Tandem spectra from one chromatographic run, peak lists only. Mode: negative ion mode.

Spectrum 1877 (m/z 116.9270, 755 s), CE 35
data:
- [60.992, 42]
- [72.968, 21]
- [73.028, 33]
- [74.992, 9]
- [99.924, 161]
- [116.927, 999]

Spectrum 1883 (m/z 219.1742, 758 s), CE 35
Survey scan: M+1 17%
data:
- [215.034, 9]
- [219.174, 999]

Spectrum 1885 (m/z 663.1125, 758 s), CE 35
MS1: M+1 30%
data:
- [110.024, 60]
- [111.007, 94]
- [166.047, 147]
- [168.026, 315]
- [192.026, 50]
- [194.042, 530]
- [213.001, 52]
- [220.022, 54]
- [238.033, 999]
- [342.043, 306]

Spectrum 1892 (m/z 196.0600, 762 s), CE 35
data:
- [78.957, 94]
- [80.963, 50]
- [110.023, 92]
- [115.021, 76]
- [116.927, 62]
- [117.927, 84]
- [177.894, 999]
- [178.890, 279]

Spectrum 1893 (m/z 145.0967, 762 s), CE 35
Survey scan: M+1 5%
data:
- [56.994, 46]
- [60.992, 6]
- [83.049, 8]
- [100.924, 6]
- [100.984, 9]
- [101.059, 14]
- [102.055, 29]
- [128.034, 11]
- [145.097, 999]

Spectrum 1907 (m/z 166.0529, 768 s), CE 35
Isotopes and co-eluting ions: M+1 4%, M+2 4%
data:
- [68.994, 135]
- [79.956, 357]
- [80.964, 38]
- [122.966, 25]
- [140.976, 23]
- [166.053, 999]

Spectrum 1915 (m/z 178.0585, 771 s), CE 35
data:
- [78.958, 682]
- [85.027, 401]
- [87.007, 999]
- [90.922, 673]
- [90.970, 457]
- [108.933, 998]
- [113.124, 385]
- [134.971, 396]
- [156.921, 458]
- [161.043, 675]

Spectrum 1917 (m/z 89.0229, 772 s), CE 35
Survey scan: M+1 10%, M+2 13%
data:
- [66.003, 26]
- [71.013, 53]
- [73.010, 33]
- [87.007, 45]
- [89.023, 999]

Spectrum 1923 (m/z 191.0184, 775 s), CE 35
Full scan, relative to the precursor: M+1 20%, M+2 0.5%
data:
- [85.028, 252]
- [87.007, 606]
- [88.011, 47]
- [111.007, 999]
- [112.010, 92]
- [129.018, 68]
- [191.019, 60]

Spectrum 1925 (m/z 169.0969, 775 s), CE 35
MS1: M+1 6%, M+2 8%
data:
- [53.923, 36]
- [71.012, 106]
- [100.942, 41]
- [125.095, 58]
- [169.097, 999]

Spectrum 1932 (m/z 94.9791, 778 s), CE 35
data:
- [76.968, 999]
- [94.979, 629]

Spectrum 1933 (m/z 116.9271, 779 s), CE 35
data:
- [60.992, 54]
- [72.968, 19]
- [73.028, 35]
- [74.992, 12]
- [99.924, 176]
- [116.927, 999]

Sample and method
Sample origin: Mus musculus
Mass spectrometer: Thermo Q Exactive Orbitrap
Sample: treatment: 13C-glucose infusion of dam for 3 hours; genotype: wild type dam; health: normal pregnancy (euglycemic); material: fetal brain; time: embryonic day 12
Study: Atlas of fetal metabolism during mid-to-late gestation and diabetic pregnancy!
